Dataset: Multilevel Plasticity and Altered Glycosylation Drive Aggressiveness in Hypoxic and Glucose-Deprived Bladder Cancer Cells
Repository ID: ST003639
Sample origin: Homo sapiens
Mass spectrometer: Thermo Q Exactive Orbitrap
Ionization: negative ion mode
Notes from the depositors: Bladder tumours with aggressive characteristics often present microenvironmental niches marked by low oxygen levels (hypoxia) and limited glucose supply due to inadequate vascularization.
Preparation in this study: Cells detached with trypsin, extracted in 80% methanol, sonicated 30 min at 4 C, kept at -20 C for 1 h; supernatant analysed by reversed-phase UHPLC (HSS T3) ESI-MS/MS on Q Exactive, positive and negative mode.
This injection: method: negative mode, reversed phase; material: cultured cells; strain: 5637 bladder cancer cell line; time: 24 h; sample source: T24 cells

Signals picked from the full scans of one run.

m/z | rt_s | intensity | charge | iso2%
134.8523 | 713 | 6.0e4 | - | -
355.1969 | 713 | 4.9e4 | - | -
157.9004 | 715 | 3.0e5 | - | -
128.9960 | 715 | 1.5e5 | - | -
555.2748 | 715 | 8.4e4 | - | -
134.8886 | 715 | 8.3e4 | - | -
887.5170 | 715 | 6.0e4 | - | -
1048.6960 | 716 | 2.8e5 | 1 | -
129.0185 | 716 | 2.2e5 | - | -
180.9810 | 716 | 7.6e4 | - | -
134.8991 | 716 | 6.5e4 | - | -
168.9808 | 717 | 7.8e4 | - | -
152.9858 | 717 | 6.8e4 | - | -
201.0166 | 717 | 5.9e4 | - | -
153.8680 | 717 | 5.9e4 | - | -
313.0986 | 717 | 5.2e4 | - | -
194.9968 | 719 | 1.7e5 | - | -
154.9650 | 719 | 7.1e4 | - | -
313.0794 | 720 | 6.5e4 | - | -
112.9888 | 720 | 4.4e4 | - | -
141.9289 | 720 | 4.1e4 | - | -
459.3286 | 721 | 1.9e5 | 1 | -
116.9332 | 721 | 7.0e4 | - | -
148.9059 | 722 | 3.5e5 | - | -
125.8994 | 722 | 2.4e5 | - | -
367.3593 | 722 | 1.7e5 | 1 | -
339.3279 | 722 | 9.3e4 | - | -
495.3053 | 722 | 8.1e4 | - | -
522.3239 | 722 | 7.7e4 | - | -
269.2132 | 722 | 6.1e4 | - | -
397.2278 | 724 | 3.5e5 | 1 | -
140.9799 | 724 | 2.2e5 | - | -
525.3238 | 724 | 4.8e4 | - | -
763.5722 | 725 | 9.3e4 | - | -
116.9331 | 725 | 7.3e4 | - | -
291.2008 | 725 | 7.0e4 | - | -
135.0440 | 725 | 4.6e4 | - | -
182.9799 | 725 | 4.6e4 | - | -
349.2066 | 726 | 1.9e5 | - | -
365.3437 | 726 | 8.6e4 | - | -
158.9905 | 726 | 5.5e4 | - | -
145.0512 | 726 | 4.8e4 | - | -
188.0323 | 726 | 4.1e4 | - | -
653.3041 | 728 | 1.6e5 | 1 | -
441.2542 | 728 | 1.5e5 | - | -
142.0148 | 728 | 5.1e4 | - | -
152.0347 | 728 | 5.1e4 | - | -
182.9967 | 728 | 4.8e4 | - | -
156.9911 | 729 | 6.4e4 | - | -
173.8287 | 729 | 5.0e4 | - | -
197.0042 | 732 | 2.0e5 | - | -
110.0068 | 732 | 5.0e4 | - | -
182.9966 | 732 | 4.4e4 | - | -
221.8007 | 733 | 6.3e4 | - | -
273.0211 | 733 | 6.2e4 | - | -
219.9842 | 733 | 5.1e4 | - | -
134.0352 | 733 | 5.0e4 | - | -
137.0348 | 733 | 4.4e4 | - | -
269.2492 | 734 | 5.3e4 | - | -
141.9180 | 734 | 5.2e4 | - | -
142.0148 | 734 | 5.0e4 | - | -
303.2010 | 736 | 9.6e4 | - | -
850.5623 | 736 | 5.9e4 | - | -
156.9910 | 736 | 5.7e4 | - | -
126.9313 | 736 | 5.0e4 | - | -
225.7962 | 736 | 4.5e4 | - | -
268.0060 | 737 | 5.8e4 | - | -
124.0338 | 737 | 4.3e4 | - | -
307.1959 | 738 | 9.1e4 | - | -
188.9354 | 740 | 6.2e4 | - | -
194.8557 | 740 | 6.1e4 | - | -
150.0416 | 740 | 4.9e4 | - | -
368.2431 | 741 | 5.0e5 | 1 | -
379.2534 | 741 | 4.7e5 | 1 | -
459.3284 | 741 | 3.0e5 | 1 | -
567.5377 | 741 | 2.6e5 | - | -
174.0363 | 741 | 2.3e5 | - | -
151.0255 | 741 | 2.0e5 | - | -
351.2528 | 741 | 1.8e5 | - | -
467.2616 | 741 | 1.4e5 | - | -
722.5162 | 741 | 1.4e5 | - | -
319.2417 | 741 | 1.3e5 | - | -
420.3358 | 741 | 1.1e5 | - | -
505.3341 | 741 | 9.3e4 | - | -
589.5196 | 741 | 8.7e4 | - | -
495.3048 | 741 | 8.3e4 | - | -
262.0101 | 741 | 8.3e4 | - | -
196.8531 | 741 | 5.8e4 | - | -
514.7122 | 741 | 5.6e4 | - | -
116.9317 | 741 | 4.9e4 | - | -
527.7201 | 741 | 4.8e4 | - | -
246.9884 | 741 | 4.8e4 | - | -
329.2708 | 742 | 4.9e5 | 1 | -
235.9886 | 742 | 2.6e5 | - | -
165.0189 | 742 | 1.1e5 | - | -
127.9263 | 742 | 1.1e5 | - | -
254.0656 | 742 | 9.2e4 | - | -
161.0576 | 742 | 7.8e4 | - | -
147.9622 | 742 | 6.0e4 | - | -
217.8494 | 742 | 5.7e4 | - | -
